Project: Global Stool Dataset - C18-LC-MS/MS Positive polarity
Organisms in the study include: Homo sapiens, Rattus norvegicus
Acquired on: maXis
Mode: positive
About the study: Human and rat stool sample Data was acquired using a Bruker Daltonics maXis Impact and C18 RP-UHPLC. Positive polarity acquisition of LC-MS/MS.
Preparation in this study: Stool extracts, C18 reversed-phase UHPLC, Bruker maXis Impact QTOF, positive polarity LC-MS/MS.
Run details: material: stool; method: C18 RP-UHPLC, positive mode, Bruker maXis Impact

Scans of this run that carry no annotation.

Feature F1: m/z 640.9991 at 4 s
#Product m/z,Abundance
109.0976,18
121.9944,19
124.0009,25
206.9625,15
248.9825,16
287.9396,23
290.9601,21
308.0135,30
317.9991,18
336.2426,23
371.7679,16
390.8398,16
412.0094,19
452.9384,22
459.8398,18
460.7612,21
465.1759,17
481.3425,18
481.4384,25
516.9784,18
521.3544,16
538.0105,24
539.9909,18
570.3275,18
571.5484,21
581.1180,20
582.0172,29
583.1039,18
584.0836,16
597.6197,20
602.0165,100
603.0342,35
617.9550,16
622.0243,16
632.7957,23
637.9798,23

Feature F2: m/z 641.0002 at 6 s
#Product m/z,Abundance
214.9114,16
241.0039,25
244.9178,20
297.9949,16
330.8289,19
331.9653,19
332.9368,16
340.1986,16
350.9161,17
354.3882,16
361.2743,16
387.8582,16
395.9818,14
402.3491,23
421.7678,15
422.7810,15
435.8723,16
435.9844,14
449.0831,13
453.5475,14
457.9786,14
460.7824,16
474.0077,16
490.7899,14
503.7177,18
519.0105,13
519.9072,13
523.9819,14
537.9954,14
544.0069,14
584.7756,14
602.0217,100
603.0307,20
617.9670,17
624.1730,13
637.9649,24

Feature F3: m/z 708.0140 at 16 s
#Product m/z,Abundance
89.1110,14
165.9912,12
335.1024,8
365.9982,9
413.9811,8
477.9884,9
493.9867,8
495.9594,10
497.9627,11
499.9863,12
517.9973,8
520.0069,9
528.3596,10
540.0090,21
562.0111,12
564.2852,8
582.0124,27
602.0208,100
603.0322,14
622.0259,11
643.0141,8
644.0380,8
647.9997,14
667.9959,11
669.9896,9
685.9655,11
688.0099,19
689.9991,26
690.1061,8
690.9982,18
692.0095,9
692.0562,8
698.0734,10
703.9960,8
705.9804,46
708.0060,83

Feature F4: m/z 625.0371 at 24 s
#Product m/z,Abundance
269.9369,2
289.9425,4
331.9525,3
351.9596,2
393.9701,5
413.9751,3
415.9699,3
455.9863,4
475.9911,4
477.9890,5
540.0048,15
541.0071,4
558.0159,6
622.0288,100
623.0303,36

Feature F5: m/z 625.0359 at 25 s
#Product m/z,Abundance
289.9417,2
331.9534,4
393.9703,5
413.9751,3
415.9717,3
455.9855,4
475.9915,5
477.9887,8
540.0045,17
541.0073,4
558.0162,6
622.0286,100
623.0311,34

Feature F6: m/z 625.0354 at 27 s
#Product m/z,Abundance
289.9413,2
331.9517,3
351.9584,2
393.9689,5
413.9761,3
415.9726,3
455.9858,3
475.9918,5
477.9892,6
540.0048,15
541.0095,3
558.0139,5
622.0285,100
623.0311,37

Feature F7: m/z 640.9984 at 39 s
#Product m/z,Abundance
149.9439,13
182.9425,14
215.0951,14
225.9921,12
260.9082,16
268.0113,15
311.2635,13
316.9435,15
330.9519,17
341.3549,14
363.9586,17
393.9708,14
395.9662,17
417.9875,20
459.3754,20
473.1037,12
490.0002,20
524.0363,14
528.2130,13
528.9219,12
541.9855,13
565.2019,13
571.5770,12
580.8450,15
583.0224,16
602.0194,100
603.0305,23
604.0198,19
607.8651,16
619.9534,14
620.0128,13
620.1514,13
622.0251,13
625.7683,19
637.9507,17
637.9906,19

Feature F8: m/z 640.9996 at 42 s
#Product m/z,Abundance
86.0947,18
176.9500,21
186.1131,21
201.0082,20
219.9155,23
248.9104,18
250.0000,32
268.8517,19
318.9961,20
334.9678,18
350.9609,20
352.8481,19
368.8182,18
381.1491,20
395.2227,25
402.9716,19
417.0287,23
449.9515,20
458.5022,19
489.9562,23
503.2072,19
511.1905,18
518.6932,18
528.4510,21
531.7652,19
541.0942,20
557.9464,20
558.9471,23
560.0145,19
582.0151,41
599.9695,18
602.0233,100
603.0232,25
617.9714,20
619.9434,22
622.0258,19

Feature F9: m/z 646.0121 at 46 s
#Product m/z,Abundance
133.1018,6
200.9884,8
216.9565,5
295.1019,5
322.9747,5
323.2177,5
329.9543,6
338.9164,6
342.2405,4
367.8451,7
379.0598,9
427.9516,7
428.8363,5
435.7848,7
441.8489,5
447.8074,5
466.9441,6
469.1722,4
482.7436,7
482.8528,6
485.0966,10
499.0812,6
502.3912,5
507.3217,6
511.2802,4
514.1028,6
516.8472,6
538.0272,5
545.7194,6
547.2252,5
556.3600,5
599.2537,5
602.0334,9
640.2341,5
644.0081,100
646.0092,11

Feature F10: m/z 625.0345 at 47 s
#Product m/z,Abundance
331.9533,2
351.9595,2
393.9698,4
413.9753,3
415.9706,3
455.9868,5
475.9926,4
477.9887,7
540.0054,15
541.0063,4
558.0146,6
622.0283,100
623.0314,37

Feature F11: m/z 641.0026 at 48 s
#Product m/z,Abundance
123.0197,16
212.0790,12
218.8993,9
290.0112,11
314.8796,12
319.8060,10
331.9688,10
332.9730,11
337.9982,10
338.1883,10
342.3250,14
342.8218,9
358.8597,11
405.3335,9
413.2975,11
432.8515,9
455.9979,10
509.8874,11
517.9982,13
519.8829,10
522.0081,13
528.8118,9
541.9926,16
550.8120,10
553.9427,10
560.7296,11
578.7430,11
582.0118,9
602.0165,100
602.0797,11
603.0013,9
603.0621,15
606.4929,11
610.8141,10
622.0338,10
637.9689,17

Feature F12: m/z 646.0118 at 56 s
#Product m/z,Abundance
137.0460,5
173.0941,6
207.0168,7
284.2338,5
286.0029,5
295.1941,6
345.1671,7
345.8766,7
347.1831,6
360.7945,5
379.0559,5
392.8665,7
408.0158,7
412.8936,5
421.0699,6
421.1719,5
434.3461,6
437.5050,7
444.7735,7
448.8766,5
450.9050,5
452.8575,5
453.1834,5
459.3112,6
463.4322,5
465.7591,5
478.2852,5
481.3380,5
522.7443,6
545.7054,6
561.5775,7
589.0961,6
594.2416,11
603.0315,6
622.0191,8
644.0084,100

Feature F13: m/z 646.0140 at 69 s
#Product m/z,Abundance
124.9458,14
126.9741,7
144.0887,10
152.0522,6
172.1016,9
197.1343,10
269.0277,6
296.2086,8
344.9382,8
382.1783,9
409.2296,6
415.9575,7
428.9599,6
447.0631,6
459.2218,11
460.8423,6
464.8372,6
470.6807,8
470.7971,7
489.8461,8
495.3176,9
504.7380,6
531.4442,8
539.7676,8
543.9189,9
545.7333,8
551.6945,8
556.8103,11
565.7501,6
569.8765,8
572.0190,8
590.8347,9
602.0329,7
604.9616,7
622.0390,9
644.0133,100

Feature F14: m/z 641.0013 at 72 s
#Product m/z,Abundance
246.0923,23
268.9886,22
307.9995,27
318.0452,23
333.8553,24
351.9038,22
352.0307,22
368.7762,28
371.9712,21
393.9787,21
409.0568,20
417.9102,21
419.8796,25
447.9338,21
453.9753,21
455.0392,20
455.9897,21
470.8792,29
470.9569,39
476.3482,46
477.9898,25
480.7626,29
495.6983,38
509.4573,29
518.2540,22
520.0071,22
537.9955,19
539.9954,23
541.1636,20
542.0057,24
560.7817,24
576.4642,23
582.0070,40
583.0092,21
602.0173,100
637.9905,25

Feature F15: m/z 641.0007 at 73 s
#Product m/z,Abundance
110.9746,22
113.9919,19
239.2355,20
252.9889,22
312.9353,21
321.8858,21
347.9540,22
351.9708,23
386.1060,23
393.9842,20
427.0596,25
435.9719,18
444.3222,21
456.9835,18
459.3496,21
460.2960,22
467.8897,24
469.7666,19
472.9608,18
492.0662,23
507.5334,18
509.8741,19
529.9189,22
531.1416,19
534.8337,19
549.0358,19
562.0375,26
567.0465,20
573.7130,27
582.0121,35
599.9937,21
602.0209,100
617.9471,18
619.9531,23
622.0099,26
637.9723,29

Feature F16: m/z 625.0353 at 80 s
#Product m/z,Abundance
331.9535,2
393.9695,5
413.9755,3
415.9711,2
455.9847,4
475.9935,4
477.9887,5
540.0053,15
541.0067,4
558.0165,5
622.0279,100
623.0313,36

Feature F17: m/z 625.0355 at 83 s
#Product m/z,Abundance
331.9534,4
393.9685,5
413.9742,2
415.9711,3
455.9873,4
475.9939,4
477.9895,7
540.0050,16
541.0085,4
558.0153,6
622.0283,100
623.0312,36

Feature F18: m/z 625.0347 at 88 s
#Product m/z,Abundance
331.9527,2
351.9591,3
393.9685,3
413.9770,3
415.9706,3
455.9847,4
475.9932,6
477.9879,7
540.0048,16
541.0074,4
558.0148,6
622.0284,100
623.0305,34

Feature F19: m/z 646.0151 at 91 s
#Product m/z,Abundance
252.9255,7
305.9406,6
319.6602,7
341.2444,6
348.1838,7
375.8344,5
378.3283,10
388.4025,7
399.2443,6
409.3942,9
409.8690,10
418.9062,5
440.8379,7
443.2163,5
450.3350,7
459.0128,7
460.9743,6
485.8147,6
494.8307,7
499.7874,10
499.8185,8
506.0651,7
506.3603,6
509.7347,7
513.8185,6
515.1308,7
518.0022,6
527.2767,5
530.7469,6
539.7211,8
602.0502,6
616.6801,7
640.3696,6
642.8271,5
644.0100,100
646.0168,6

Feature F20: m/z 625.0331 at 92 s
#Product m/z,Abundance
269.9360,2
331.9534,3
393.9699,5
413.9754,3
415.9723,3
455.9859,3
475.9918,4
477.9872,6
540.0042,15
541.0074,4
558.0152,6
622.0283,100
623.0309,38

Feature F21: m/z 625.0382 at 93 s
#Product m/z,Abundance
331.9531,3
351.9584,3
393.9695,5
413.9770,3
415.9726,4
455.9869,3
475.9913,4
477.9882,6
540.0048,16
541.0078,4
558.0148,6
622.0281,100
623.0297,35

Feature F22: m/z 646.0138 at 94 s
#Product m/z,Abundance
262.7901,4
292.0020,5
305.1866,4
321.1479,6
323.2248,7
330.9445,8
341.2372,4
370.8713,5
392.8113,7
409.0565,8
429.9033,6
431.7686,7
455.8706,6
455.9937,5
457.2810,5
474.8911,5
494.7645,6
500.5479,8
502.1461,7
509.8336,4
522.1762,4
524.3182,8
527.3628,4
528.9583,7
537.1702,5
549.7534,5
574.8087,7
576.9938,5
599.1417,9
602.0212,6
622.0182,10
623.0260,4
625.0026,7
643.2761,5
644.0095,100

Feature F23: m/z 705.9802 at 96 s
#Product m/z,Abundance
84.9578,17
232.0091,9
239.9464,12
254.9215,10
299.9646,10
322.9139,11
337.0121,11
393.9746,10
422.1231,9
429.9116,10
430.3321,11
455.9869,9
466.8195,10
476.9861,9
507.3408,11
507.7842,9
538.0158,13
556.0646,14
560.9981,14
563.0201,9
582.0057,12
593.9557,10
597.8334,9
602.0198,100
602.1384,15
610.9715,11
611.6400,9
622.0255,17
628.2476,14
644.0034,34
645.0129,9
667.9852,10
685.9681,20
687.0093,11
690.0073,15
705.9809,89

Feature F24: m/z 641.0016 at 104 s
#Product m/z,Abundance
164.9961,14
265.1709,20
269.9906,14
286.9823,21
291.0042,15
311.0007,16
311.9198,14
331.2160,16
331.9509,17
346.8647,22
371.9749,13
373.9831,17
407.1971,14
408.8035,14
415.9494,15
416.9556,19
431.8390,19
454.9968,19
455.9834,16
457.0517,19
458.8556,20
472.7232,18
521.7268,14
532.8018,14
538.0370,18
540.0137,17
548.8078,16
556.4727,14
557.4158,19
567.4019,15
602.0245,100
603.0268,43
604.0183,16
621.7368,14
637.9602,15
640.9938,24

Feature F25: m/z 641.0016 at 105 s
#Product m/z,Abundance
240.8682,7
254.9248,8
276.8978,10
290.0046,7
310.8813,12
316.9435,7
331.2124,8
353.0349,9
381.0948,9
388.8928,9
393.9689,9
396.8806,9
400.8512,8
400.9746,7
407.7956,7
426.7969,7
455.9813,12
458.3788,9
475.9057,7
498.8017,7
504.7650,8
518.0070,7
520.0071,10
538.0048,14
540.9858,7
541.9868,9
550.0707,12
553.9478,9
570.7836,8
582.0151,18
602.0248,100
603.0276,14
622.0331,12
637.9815,9
638.9706,8
640.9948,18

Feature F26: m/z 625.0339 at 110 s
#Product m/z,Abundance
289.9431,2
331.9518,2
351.9599,3
393.9688,5
413.9762,3
415.9724,2
455.9883,4
475.9936,5
477.9879,8
540.0048,15
541.0058,4
558.0139,5
622.0283,100
623.0306,31

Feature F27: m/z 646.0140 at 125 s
#Product m/z,Abundance
337.9289,8
338.9379,6
349.8517,9
357.7458,7
366.8848,8
372.3660,8
385.0598,7
393.8759,5
412.8935,6
420.8646,7
425.4300,9
431.1656,6
436.7983,10
448.1903,6
454.8694,9
457.3027,7
467.8510,6
476.8905,9
483.8012,10
488.3466,6
503.3542,9
508.9532,6
511.3881,5
519.0145,5
519.2500,6
528.6017,5
532.9576,8
541.1495,6
549.7488,6
562.7936,6
573.7081,8
591.1197,8
622.0259,7
643.4425,6
644.0110,100
646.0181,15

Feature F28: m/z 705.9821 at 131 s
#Product m/z,Abundance
84.9607,15
248.9824,9
266.9869,11
362.9540,12
406.3909,13
436.9895,9
437.9667,12
455.9984,11
484.3524,17
488.8212,10
491.3520,14
499.1389,9
508.7030,11
520.0113,10
527.7974,9
540.0178,11
546.8019,10
582.0156,14
583.0199,14
590.8297,12
602.0207,50
603.0187,33
617.9465,9
622.0317,11
644.0109,71
645.0169,12
646.0101,11
670.0318,14
677.9804,10
679.9825,10
685.9891,21
687.9667,11
689.9937,9
703.0671,10
704.0321,12
705.9744,100

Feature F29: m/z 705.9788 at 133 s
#Product m/z,Abundance
84.0846,20
84.9602,14
159.9531,12
192.0067,15
212.9111,10
390.9261,14
435.9718,12
441.8907,13
459.9335,16
468.9396,14
482.3810,12
530.2256,14
532.7740,13
538.0091,11
539.7213,17
562.1382,11
563.0106,11
568.8990,14
577.9876,10
580.8878,11
587.7842,12
595.8905,10
599.9595,12
602.0201,54
603.0131,18
622.0363,15
643.4626,12
644.0069,23
645.0103,13
647.0028,10
657.9841,11
670.0679,10
684.9923,11
689.2397,12
696.0418,14
705.9805,100

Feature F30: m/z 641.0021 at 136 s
#Product m/z,Abundance
63.9318,13
125.9879,13
258.9815,17
292.1684,16
295.2588,13
350.9494,16
356.9151,14
371.9631,18
373.9712,12
378.9589,18
393.9927,20
394.8233,13
406.9080,13
411.9970,18
413.9767,14
420.8983,12
446.8568,17
449.0744,13
455.9935,22
460.4153,17
460.9885,16
474.1806,18
490.3519,20
496.9956,13
501.9989,18
518.0061,19
518.0409,15
521.9852,15
539.0101,15
540.0097,23
550.9985,21
602.0228,100
604.0325,14
622.0289,19
624.0020,16
637.9608,16

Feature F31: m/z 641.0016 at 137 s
#Product m/z,Abundance
246.9223,17
266.1524,17
267.1361,17
290.0110,15
296.0244,15
297.9946,20
317.9916,16
332.9510,17
352.0190,16
354.9945,18
400.9144,17
420.9349,16
421.8369,17
449.7570,16
450.8961,22
455.9764,16
459.3705,21
460.0995,19
475.0467,18
484.8684,15
499.9873,15
518.0013,35
519.7662,20
519.9702,16
521.9987,22
526.9159,15
540.0095,25
540.9872,21
542.0003,15
582.0203,23
601.3380,15
602.0209,100
602.4160,15
604.3010,17
622.1078,17
638.0672,21

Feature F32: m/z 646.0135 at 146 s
#Product m/z,Abundance
116.9486,12
130.0822,10
136.9552,11
181.0488,9
208.0421,11
212.9018,10
219.0229,11
244.9706,9
257.1101,11
304.1004,12
314.8761,8
352.8478,9
362.9729,9
374.9562,9
398.3074,12
415.0130,8
424.8396,9
429.8908,8
444.0497,10
461.8242,8
468.7802,8
471.1162,10
481.8178,9
485.7578,8
488.8959,8
493.1604,11
522.7214,12
523.2807,9
524.8737,8
527.6244,8
563.0010,9
606.5125,8
622.0259,24
625.7234,13
644.0081,100
646.0133,18

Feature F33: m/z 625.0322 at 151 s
#Product m/z,Abundance
269.9372,2
289.9419,3
331.9529,2
393.9692,4
413.9741,3
415.9716,3
455.9868,4
475.9931,4
477.9875,6
540.0052,15
541.0081,4
558.0145,5
622.0280,100
623.0306,34

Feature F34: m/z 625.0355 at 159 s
#Product m/z,Abundance
289.9422,3
331.9505,4
393.9686,5
413.9765,3
415.9701,3
455.9865,4
475.9941,4
477.9884,6
540.0039,17
541.0077,5
558.0149,6
622.0275,100
623.0305,39

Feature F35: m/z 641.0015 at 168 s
#Product m/z,Abundance
138.0580,14
167.0172,11
212.9153,14
233.0520,15
256.0974,11
267.0260,11
290.9239,12
309.9460,13
310.9374,17
328.9908,12
380.4624,11
393.9984,11
397.9625,10
404.9175,15
405.2577,14
414.1146,11
427.1049,11
435.9679,11
439.4285,12
445.1106,10
450.8503,11
476.9886,11
487.7012,11
498.0016,11
502.0001,10
517.9998,32
528.6887,11
538.0115,11
540.0053,17
541.9992,11
582.0093,26
599.9354,10
602.0200,100
603.0286,14
622.0235,14
637.9749,15

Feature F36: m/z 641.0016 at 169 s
#Product m/z,Abundance
145.0210,12
168.0131,12
247.0008,12
249.8932,9
307.9926,14
309.9496,11
317.0922,10
357.1183,10
360.7418,11
367.9025,14
416.7771,10
419.4602,9
424.0822,13
442.4930,10
450.5043,10
451.3317,9
455.9871,11
496.5220,10
499.7213,12
508.8379,11
518.0040,11
524.5143,13
535.6740,11
546.9929,13
552.9562,10
563.0109,9
570.6791,9
573.9705,10
582.0171,18
599.4244,10
602.0185,100
603.0245,22
617.9681,13
622.0125,19
640.9940,10

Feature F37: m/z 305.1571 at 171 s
#Product m/z,Abundance
87.0808,10
101.0611,13
111.1192,11
119.0935,12
122.9758,9
132.9781,12
146.8632,8
149.9123,8
158.9115,9
160.0916,9
162.9341,12
162.9696,10
164.9859,10
168.0801,8
189.9434,11
194.0453,12
199.0960,10
200.0397,9
206.9196,8
210.1466,8
218.0767,10
219.1673,9
220.8748,9
225.8427,9
226.9196,8
230.9958,9
237.2226,11
238.8760,10
239.9742,14
262.9306,10
263.9065,9
268.8976,15
281.8992,10
282.9149,9
293.0904,10
305.1577,100

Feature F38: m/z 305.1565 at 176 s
#Product m/z,Abundance
86.0983,10
102.9707,8
123.0793,8
141.0642,7
144.0648,7
145.0855,8
146.0584,8
147.0004,12
148.8963,6
150.9753,9
157.1069,6
158.9364,8
172.0577,8
173.0182,9
173.0702,7
177.0372,6
183.0042,9
197.8942,8
198.9416,8
200.1520,6
201.1039,7
216.0824,7
216.9648,7
217.0471,8
220.8829,8
223.0637,8
225.0126,7
229.0928,7
242.9162,7
247.8574,6
260.0288,9
266.9901,7
280.8884,8
284.0393,7
303.1757,8
305.1567,100

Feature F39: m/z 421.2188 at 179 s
#Product m/z,Abundance
86.0983,12
111.0814,14
119.9629,17
140.0013,11
156.1018,9
158.9264,9
159.0803,10
162.9873,10
164.9782,10
167.0171,10
167.0351,10
199.0706,11
224.0296,10
233.1278,9
247.0787,10
262.1942,11
270.1669,12
286.9485,9
292.1339,10
297.0483,11
298.1184,12
306.0938,11
310.0754,11
313.1977,13
317.8323,11
318.3820,11
322.1498,12
327.9674,9
331.2153,14
337.7498,10
342.8624,10
354.0065,10
385.8639,10
403.2019,13
406.1265,10
421.2170,100

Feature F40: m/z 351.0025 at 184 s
#Product m/z,Abundance
86.0983,12
95.0822,12
123.0374,9
133.0307,8
135.0078,7
136.0748,15
138.1023,7
140.8872,9
164.0677,10
165.0241,9
166.9965,8
199.9946,7
203.1220,12
227.1381,8
227.8608,7
228.9755,9
237.0173,7
238.9126,8
247.9331,8
251.0855,10
254.0905,8
260.9305,8
263.9710,8
265.0574,8
271.9245,9
284.0996,8
289.9437,9
297.0483,10
298.0154,8
326.2054,7
327.1685,8
331.2085,8
332.9367,8
340.8993,8
343.1753,8
349.1825,100
